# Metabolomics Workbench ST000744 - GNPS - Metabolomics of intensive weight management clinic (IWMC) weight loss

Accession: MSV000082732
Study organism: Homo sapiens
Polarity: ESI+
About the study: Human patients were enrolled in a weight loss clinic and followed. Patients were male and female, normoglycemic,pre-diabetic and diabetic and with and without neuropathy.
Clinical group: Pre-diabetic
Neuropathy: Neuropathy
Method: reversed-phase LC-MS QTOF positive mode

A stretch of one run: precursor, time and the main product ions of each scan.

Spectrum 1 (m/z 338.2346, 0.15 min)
vs (above 60% of base peak): [59.0628]
m (5-25%): [60.0641 60.0828 280.0978 149.0258 256.9680 321.1913]
w (below 5%): [321.2542 246.1763 279.1534 303.1627 256.9502 218.1999 321.2325 171.1373 216.9442 202.0462 296.8749]

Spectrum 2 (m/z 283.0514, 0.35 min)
vs (above 60% of base peak): [177.0426]
s (25-60%): [114.9600 71.0370]
m (5-25%): [88.0625 241.0960 227.0818 171.0134 240.0946 105.0913 151.0667 223.0753 265.1182 265.1633 247.0863 223.1069 121.0644 93.0666 170.0897]

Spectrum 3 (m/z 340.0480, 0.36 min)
vs (above 60% of base peak): [179.0388]
s (25-60%): [323.0992 267.1038 177.0418 181.0384 295.0941]
m (5-25%): [285.0516 232.0436 268.1102 88.0652 266.1074 112.8963 279.1134 141.0662 71.0395 90.0612 234.0412 105.0863]

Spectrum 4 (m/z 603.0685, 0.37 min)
vs (above 60% of base peak): [112.8950 308.8524 504.8116 294.8722]
s (25-60%): [114.8921 504.6929 292.8729 268.8340 136.9377 439.0760 234.9164 272.8296 270.8290 422.6606 406.8320 340.9994 332.8931 304.7442]

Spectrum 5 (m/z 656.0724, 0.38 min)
vs (above 60% of base peak): [294.8719 292.8757 112.8947]
s (25-60%): [557.8645 114.8933 558.6844 295.8767 268.8323 136.9382 500.7000 270.8270 310.8484]
m (5-25%): [276.9041 476.6515 475.8642 475.8465 316.9220 556.8550]

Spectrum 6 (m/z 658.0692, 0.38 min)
vs (above 60% of base peak): [292.8781 622.2112 294.8738 136.9382]
s (25-60%): [112.8955 316.9205 332.8914 234.9160 268.8332 560.6548 218.9417 114.8918 308.8517 270.8291]
m (5-25%): [556.8611 318.9211 260.7632 276.9057]

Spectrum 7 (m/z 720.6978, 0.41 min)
vs (above 60% of base peak): [720.6974]
s (25-60%): [294.8729 292.8752 540.7183 622.7214 524.7435]
m (5-25%): [556.8640 442.7395 548.7910 426.7733 268.8309 270.8284 540.8870 112.8960 234.9141 316.9207 332.8951 450.8133]

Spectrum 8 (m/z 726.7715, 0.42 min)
vs (above 60% of base peak): [726.7747]
s (25-60%): [628.8145 292.8745 530.8390 546.7889 448.8100]
m (5-25%): [332.8934 546.9601 234.9177 334.8925 562.9313 300.9491 316.9186 268.8301 464.9540 136.9398 528.8458 472.8542]

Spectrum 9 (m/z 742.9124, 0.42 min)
vs (above 60% of base peak): [742.9130]
s (25-60%): [562.9304 292.8758 316.9220 300.9449 480.9286 578.9016 644.7650 464.9588 562.7623 546.7905 644.9399]
m (5-25%): [464.7888 218.9422 398.9240 308.8502 136.9397 448.8106]

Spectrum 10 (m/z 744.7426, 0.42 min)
vs (above 60% of base peak): [744.7385]
s (25-60%): [564.7594 548.7885]
m (5-25%): [292.8752 646.7668 294.8747 466.7783 450.8054 308.8508 316.9191 482.9287 580.9059 270.8291 310.8453 300.9463 234.9163 136.9388 302.9453]

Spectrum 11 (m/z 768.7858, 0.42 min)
vs (above 60% of base peak): [768.7791]
s (25-60%): [572.8306 588.8053]
m (5-25%): [294.8722 670.8107 490.8254 292.8755 474.8527 316.9193 310.8488 332.8937 392.9075 308.8509 234.9158 472.8540 570.8365 488.8286 392.8475]

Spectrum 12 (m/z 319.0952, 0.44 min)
vs (above 60% of base peak): [319.0984]
s (25-60%): [138.9380 136.9397 220.9420]
m (5-25%): [236.9148 218.9435]
w (below 5%): [274.9111 234.9172 94.9293 220.9051 258.9824 112.8961 122.9248 176.9312 168.9506 219.9486 237.0887 137.9438]

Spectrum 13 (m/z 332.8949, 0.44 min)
vs (above 60% of base peak): [136.9398 234.9178]
s (25-60%): [332.8952]

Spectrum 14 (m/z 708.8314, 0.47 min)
vs (above 60% of base peak): [425.1394 610.8539 512.8771]
s (25-60%): [414.9000 332.9003 316.9215 234.9171 610.7791]
m (5-25%): [176.8760 426.1393 136.9388 610.9484 323.1459 610.8942 292.8766 453.1718 427.1358 648.7479]

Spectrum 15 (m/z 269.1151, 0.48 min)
vs (above 60% of base peak): [209.1178 269.1151]
s (25-60%): [251.1274]
m (5-25%): [112.8954 186.9935 104.9927 153.0549 251.2017 139.0389 135.0432]
w (below 5%): [205.1203 183.0940 177.1292 147.1152 121.0263 85.0612 94.9330 173.1257]

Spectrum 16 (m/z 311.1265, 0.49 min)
vs (above 60% of base peak): [311.1270]
m (5-25%): [114.8930 209.1162 112.8960 237.1098]
w (below 5%): [212.8704 136.9391 293.2105 266.8399 212.9725 138.9356 255.1173 251.1214 210.8749 212.8828 181.0830 212.8485 294.1954]

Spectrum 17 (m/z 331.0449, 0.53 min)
vs (above 60% of base peak): [331.0450]
m (5-25%): [287.0560 269.0462 225.0554 207.0421 251.0327 181.0647 278.2181]
w (below 5%): [243.0652 314.1588 195.0427 98.9832 296.1924 153.0352 163.0576 128.0009 124.0083 233.0330]

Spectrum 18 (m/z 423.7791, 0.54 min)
vs (above 60% of base peak): [389.2708 221.1531]
s (25-60%): [319.9243 347.0422 379.9322 363.9271 347.0229]
m (5-25%): [326.1990 161.1357 319.1268 112.8959]

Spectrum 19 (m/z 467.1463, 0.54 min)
vs (above 60% of base peak): [467.1493]
m (5-25%): [406.9544 430.9423 450.1549 409.1752]
w (below 5%): [394.0859 368.8519 369.1486 409.1534 431.3455 406.9192 385.1871 394.1084 369.1708 432.3157 414.3036 218.9448 449.3652]

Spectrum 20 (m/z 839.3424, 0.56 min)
vs (above 60% of base peak): [453.1680]
s (25-60%): [425.1372]
m (5-25%): [839.3420]
w (below 5%): [451.7303]

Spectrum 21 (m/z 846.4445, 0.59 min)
vs (above 60% of base peak): [415.2112]
s (25-60%): [432.2379]
m (5-25%): [846.4437 119.0850 281.1385]
w (below 5%): [135.0797 397.2014 295.1172 413.8936]

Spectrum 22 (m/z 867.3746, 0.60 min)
vs (above 60% of base peak): [453.1673]
m (5-25%): [867.3731 454.3956 454.8840]
w (below 5%): [454.0580 451.7302 454.7261 454.2523]

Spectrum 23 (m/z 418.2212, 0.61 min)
vs (above 60% of base peak): [418.2229]
s (25-60%): [119.0848 120.0884]
m (5-25%): [121.0919 401.2012]
w (below 5%): [136.0833 135.0818 401.2251 400.2177 383.2637 283.1379 122.0970 284.1462 119.0475 265.1129 345.1497 92.0560 91.0560]

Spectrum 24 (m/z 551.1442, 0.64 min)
vs (above 60% of base peak): [453.1689]
m (5-25%): [551.1398]
w (below 5%): [491.1294]

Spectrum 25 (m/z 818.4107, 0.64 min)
vs (above 60% of base peak): [415.2128]
s (25-60%): [432.2383 818.4172]
m (5-25%): [387.1813 404.2074 119.0850 281.1371]
w (below 5%): [267.1217 135.0793 295.1189 397.1997]

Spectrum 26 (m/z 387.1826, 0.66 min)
vs (above 60% of base peak): [387.1877]
s (25-60%): [331.1311 105.0698]
m (5-25%): [175.0145 121.0642 275.0690]
w (below 5%): [267.1227 231.0783 119.0491 147.0642 133.0650 129.0546 77.0378 93.0702 227.0478 281.1006 369.1651 69.0344]

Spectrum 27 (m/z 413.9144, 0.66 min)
vs (above 60% of base peak): [397.2630 119.0855]
s (25-60%): [133.0656 354.0442 263.1292 379.2802]
m (5-25%): [354.0079 285.1782 120.0864 397.1884 354.0211 340.7253 131.0878]

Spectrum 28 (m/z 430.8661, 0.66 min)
vs (above 60% of base peak): [133.0642 297.1339]
s (25-60%): [395.2964 279.1241]
m (5-25%): [413.3033 119.0857 415.2116 377.2846 414.1935 151.0722 120.0886 414.2104 359.2836 269.1851 367.3118 281.1380 177.1250 280.1242]

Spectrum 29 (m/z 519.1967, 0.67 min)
vs (above 60% of base peak): [437.1944]
m (5-25%): [519.1952]
w (below 5%): [459.1761 453.1720]

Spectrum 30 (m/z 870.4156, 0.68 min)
vs (above 60% of base peak): [455.1699 456.1722]
s (25-60%): [454.1721]
m (5-25%): [453.1684]

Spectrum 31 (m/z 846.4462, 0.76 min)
vs (above 60% of base peak): [415.2113]
s (25-60%): [432.2388]
m (5-25%): [846.4449 119.0850 281.1382]
w (below 5%): [135.0795 397.1993 295.1174]

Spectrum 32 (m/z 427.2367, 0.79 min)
vs (above 60% of base peak): [427.2374]
m (5-25%): [59.0621]
w (below 5%): [391.3259 410.3157 409.3383 363.3244 373.3187 392.2767 344.9912 165.0918 137.0898 283.1659 307.1156 374.2764 393.2733 221.1430 391.3033 383.2116]

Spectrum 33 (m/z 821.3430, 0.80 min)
vs (above 60% of base peak): [453.1690]
m (5-25%): [437.1946 407.1418 407.1802]
w (below 5%): [435.1603 405.9543]

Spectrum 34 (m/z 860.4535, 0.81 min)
vs (above 60% of base peak): [429.2278 446.2571]
s (25-60%): [860.4554 415.2135]
m (5-25%): [432.2431 119.0862]
w (below 5%): [133.1006 453.1805 437.2024 800.1926 411.2103 474.2891 281.1356 445.1239 445.2575 453.1662 473.2598 149.0967]

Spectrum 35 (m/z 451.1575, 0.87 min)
vs (above 60% of base peak): [451.1567]
m (5-25%): [434.1807 395.1012 331.1306 377.0966]
w (below 5%): [433.3354 119.0861 387.1869 175.0137 433.1546 391.1749 371.2591 387.3324 387.2060 120.0887 275.0743 415.3432 337.1251]

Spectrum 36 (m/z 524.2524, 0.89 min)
vs (above 60% of base peak): [451.1674]
m (5-25%): [395.1049 331.1323 507.2303 387.1943 433.1585]
w (below 5%): [377.0906 507.3767 339.0385 223.1698 489.3662]

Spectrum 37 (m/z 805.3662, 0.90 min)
vs (above 60% of base peak): [437.1959]
m (5-25%): [391.1871 407.1893]
w (below 5%): [391.1581 421.2116 435.1544 471.1261 421.1631 391.0887 301.1469 436.1588 437.1440 453.1576]

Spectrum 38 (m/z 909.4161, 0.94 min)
vs (above 60% of base peak): [495.2142]
m (5-25%): [909.4216 453.1690]
w (below 5%): [437.1989 435.1590]

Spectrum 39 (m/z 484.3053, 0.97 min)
vs (above 60% of base peak): [484.3085]
s (25-60%): [467.3753 88.1127 431.3531 449.3637]
m (5-25%): [403.3586 413.3427]
w (below 5%): [389.3435 327.2057 467.3093 395.3324 371.3352 291.2354 333.2844 385.3532 100.1123 133.0846 387.3263]

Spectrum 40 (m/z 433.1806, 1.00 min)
vs (above 60% of base peak): [416.2168]
s (25-60%): [119.0856]
m (5-25%): [120.0888 135.0800 282.1426 433.1764 136.0827]
w (below 5%): [281.1403 133.0648 351.0994 415.2115 398.2029 107.0853 129.0529 296.1197 134.0714 319.2883 111.0430]

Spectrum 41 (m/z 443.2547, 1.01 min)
vs (above 60% of base peak): [443.2557]
s (25-60%): [59.0626]
m (5-25%): [389.3414]
w (below 5%): [407.3541 147.1148 383.2724 425.3514 407.2990 119.0832 390.3561 382.9934 426.3277 408.3208 390.3287 426.3165 425.3700 425.3303 408.3593]

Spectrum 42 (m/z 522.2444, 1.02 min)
vs (above 60% of base peak): [505.2260 522.2496]
s (25-60%): [449.1476]
m (5-25%): [393.0837 105.0701 385.1669 265.1071 119.0487]
w (below 5%): [505.3072 185.0941 487.3531 505.3576 399.1412 129.0571 505.3992 244.2613 244.2336 88.1137]

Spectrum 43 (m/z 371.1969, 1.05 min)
vs (above 60% of base peak): [371.1994 59.0625]
m (5-25%): [268.2611 185.1288]
w (below 5%): [133.0637 221.1513 157.1047 129.0544 175.0182 315.1319 354.1726 335.2219 159.1133 142.0784 315.1443 143.0842 203.1398 231.0756]

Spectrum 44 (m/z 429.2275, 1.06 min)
vs (above 60% of base peak): [119.0833]
s (25-60%): [313.1195 133.1026 369.1872 59.0603 268.2620 411.3249 356.1823]
m (5-25%): [135.0777 371.3363 371.1631 369.1396 91.0530 412.3184 411.3503 393.3601 102.1310 309.1913]

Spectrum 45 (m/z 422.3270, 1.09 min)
vs (above 60% of base peak): [422.3274]
m (5-25%): [405.1636 349.0952 369.2901 387.2971]
w (below 5%): [405.3099 369.2642 88.1159 387.2620 232.0151 349.1121 349.1322 85.0326 327.2692 275.1327 221.0511 119.0255 195.1208]

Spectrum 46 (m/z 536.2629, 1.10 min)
vs (above 60% of base peak): [519.2382 501.3972]
s (25-60%): [536.2679 449.1534 519.4062 393.0876]
m (5-25%): [483.3805 279.1241 223.1723 133.0638 465.3717 105.0696 281.0537 478.1929 399.1717 399.1910 277.2125 369.2787]

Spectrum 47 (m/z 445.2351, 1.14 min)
vs (above 60% of base peak): [445.2362]
m (5-25%): [59.0625 428.2143 428.3093 273.1482]
w (below 5%): [410.3080 301.1430 364.3327 427.3214 428.3574 410.3295 404.2160 400.2504 427.3350 185.1181 133.0617 159.1227 131.0804]

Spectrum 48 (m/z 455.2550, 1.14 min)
vs (above 60% of base peak): [455.2543]
s (25-60%): [59.0620]
w (below 5%): [419.3493 438.2431 384.3288 119.0844 395.3494 438.3443 133.0739 173.1264 420.3124 367.3527 453.7069 438.3125]

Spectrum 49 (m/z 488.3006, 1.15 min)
vs (above 60% of base peak): [488.3032 415.2149]
s (25-60%): [119.0850 471.2820]
m (5-25%): [471.3420 277.1110 135.0794 281.1374 471.3709 337.1620 88.1152 133.0633]
w (below 5%): [417.3837 453.3854 74.0947 282.2480 397.1959 319.1610]

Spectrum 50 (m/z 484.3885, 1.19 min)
vs (above 60% of base peak): [467.3688 484.3862]
s (25-60%): [431.3531 449.3649 403.3551 413.3421]
m (5-25%): [88.1119 421.3677 389.3427 407.3401 327.1997 281.2446]
w (below 5%): [177.1115 385.3528 263.2331 184.0732 279.2266 327.2419]

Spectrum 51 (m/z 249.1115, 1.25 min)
vs (above 60% of base peak): [133.0641]
s (25-60%): [249.1102]
m (5-25%): [105.0717 151.0728]
w (below 5%): [231.1087 231.0957 219.1165 77.0398 234.1402 159.1222 79.0531 166.1353 69.0346 107.0908 203.1819 143.0843 119.0847 128.0664]

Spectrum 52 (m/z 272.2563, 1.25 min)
vs (above 60% of base peak): [272.2580]
s (25-60%): [212.2368 255.2360]
m (5-25%): [230.2460 255.2023]
w (below 5%): [87.0419 219.2124 237.2284 237.1820 59.0627 69.0729 87.0508 254.2073 81.0724 212.1359 237.1342 236.1968 125.0957]

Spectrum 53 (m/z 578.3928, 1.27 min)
vs (above 60% of base peak): [520.3428]
m (5-25%): [578.3960 184.0733 502.3293]
w (below 5%): [104.1072]

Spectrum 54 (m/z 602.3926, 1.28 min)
vs (above 60% of base peak): [544.3423]
m (5-25%): [602.3964 184.0731 526.3334]
w (below 5%): [104.1075]

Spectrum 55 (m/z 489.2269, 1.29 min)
vs (above 60% of base peak): [489.2286]
m (5-25%): [59.0622 416.2142 472.2851 119.0838]
w (below 5%): [120.0875 471.3623 472.2654 392.3439 454.3362 409.3787 375.1000 436.3695 472.3275 415.2166 135.0774 209.1114 295.1169]

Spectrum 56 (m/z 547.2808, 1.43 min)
vs (above 60% of base peak): [184.0732]
s (25-60%): [547.2817 529.3508]
m (5-25%): [185.0761 530.3799 59.0625 104.1076]
w (below 5%): [119.0859 124.9982 292.2376]

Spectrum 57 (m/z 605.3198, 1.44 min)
vs (above 60% of base peak): [605.3192]
m (5-25%): [547.3611 545.3134]
w (below 5%): [520.3423 59.0627 184.0719 546.3533 317.1840 564.1802 377.1368 588.4276 185.0721 545.2563 529.3455 261.0453 547.2996]

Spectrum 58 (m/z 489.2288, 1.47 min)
vs (above 60% of base peak): [489.2305]
m (5-25%): [59.0625 416.2098 105.0717 472.2776]
w (below 5%): [369.1694 472.3420 303.2301 409.3776 249.1135 383.1639 209.1181 418.3653 392.3439 321.2427 471.3455 119.0487 392.3688]

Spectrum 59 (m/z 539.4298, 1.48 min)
vs (above 60% of base peak): [521.4233 539.4309]
s (25-60%): [503.4073]
m (5-25%): [504.4121 391.3616 467.3834 522.4138 485.4093 486.4047 379.2801 223.1687 389.3211]
w (below 5%): [291.2433 361.2694 468.3878 457.3947 343.2676 349.3152]

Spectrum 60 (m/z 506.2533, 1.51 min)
vs (above 60% of base peak): [489.2303]
m (5-25%): [105.0703 249.1108 369.1703 365.2685 383.1463]
w (below 5%): [247.0944 365.2869 489.3566 119.0455 383.1618 184.0796 111.0455 293.1139 69.0341 129.0530 265.1015 364.2855]

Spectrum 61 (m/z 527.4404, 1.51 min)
vs (above 60% of base peak): [527.4411]
m (5-25%): [59.0615 510.3182 484.2482]
w (below 5%): [492.3876 104.1042 426.1512 510.4227 510.3865 491.3360 219.1811 459.2480 518.3188 468.2662 312.1196 510.3698 184.0730 113.0927]

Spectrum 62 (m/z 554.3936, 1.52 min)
vs (above 60% of base peak): [496.3409]
m (5-25%): [184.0726 554.3955 478.3292]
w (below 5%): [104.1062]

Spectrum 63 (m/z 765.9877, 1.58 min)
vs (above 60% of base peak): [518.3230]
s (25-60%): [765.9911]
m (5-25%): [459.2474 519.3266]
w (below 5%): [534.2936 460.2545 104.1077]

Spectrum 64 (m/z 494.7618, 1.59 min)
vs (above 60% of base peak): [477.2174 441.3455 284.1618 477.3947]
s (25-60%): [473.2607 184.0735 476.4060 478.2202 476.3824 459.3851 331.1451]
m (5-25%): [147.0205 459.3536 435.1892 229.0109 125.0043 435.1583]

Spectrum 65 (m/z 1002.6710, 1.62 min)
vs (above 60% of base peak): [1002.6625]
m (5-25%): [991.6753 496.3405]
w (below 5%): [534.2953 518.3235 992.6744 510.3604 478.3310 459.2468 104.1070 497.3453]

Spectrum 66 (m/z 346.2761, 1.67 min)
vs (above 60% of base peak): [346.2750]
s (25-60%): [329.0113]
m (5-25%): [302.0316 284.0204 214.0518 98.9837 174.9917 240.0298 311.2592 329.0898 115.1225 258.0388 176.9887]
w (below 5%): [297.2303 242.0167 328.0107 329.1786 328.2209]

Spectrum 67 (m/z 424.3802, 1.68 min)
vs (above 60% of base peak): [239.1491]
s (25-60%): [407.3381]
m (5-25%): [133.0854 89.0602 177.1115]
w (below 5%): [195.1221 151.0953 407.2594]

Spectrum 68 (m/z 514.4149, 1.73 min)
vs (above 60% of base peak): [458.1579 497.4029 328.2071 329.2111]
s (25-60%): [461.4025 327.2057 133.0853]
m (5-25%): [89.0601 443.3908 479.4230 415.2174 457.1532 177.1120 457.1713 497.3732 134.0922 479.4005 100.1133]

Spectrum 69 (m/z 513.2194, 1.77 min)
vs (above 60% of base peak): [457.1524]
s (25-60%): [513.2177 496.3967]
m (5-25%): [327.2009 328.2056 250.9843 478.3987 133.0858]
w (below 5%): [184.0741 89.0592 393.1874 177.1177 186.0774 134.0871 185.0764 302.2784 59.0626 460.4020]

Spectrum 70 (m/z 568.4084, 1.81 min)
vs (above 60% of base peak): [510.3559]
s (25-60%): [184.0726]
m (5-25%): [568.4141]
w (below 5%): [509.2631 492.3488]

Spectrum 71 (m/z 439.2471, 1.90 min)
vs (above 60% of base peak): [319.1950]
s (25-60%): [439.2495]
m (5-25%): [379.2186 207.1020]
w (below 5%): [263.1268 135.0812 320.2038 133.0658 422.3503 119.0861 159.1154 337.2109 353.2515 199.1132 161.1309 404.3315 337.1903 379.2710]

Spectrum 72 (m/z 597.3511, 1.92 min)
vs (above 60% of base peak): [510.3578 597.3476]
m (5-25%): [319.1944 580.1733 184.0755 317.1145]
w (below 5%): [579.4470 217.0509 492.3529 261.0461 561.4814 59.0618 319.1163 580.4266 578.3372 579.4936 301.2129 512.3818]

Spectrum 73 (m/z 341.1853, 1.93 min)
vs (above 60% of base peak): [341.1832]
m (5-25%): [281.2546]
w (below 5%): [229.0437 309.2460 323.2718 152.0650 165.0726 153.0670 291.1905 228.0978 323.3008 323.1911 309.2726 167.0810 151.0595 59.0619 91.0525 323.2109]

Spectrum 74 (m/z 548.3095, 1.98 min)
vs (above 60% of base peak): [548.3137]
s (25-60%): [531.2764]
m (5-25%): [489.2394 119.0848]
w (below 5%): [397.2008 263.1273 184.0720 104.1064 411.1808 133.0634 530.3624 307.1195 235.1501 135.0798 86.0963]
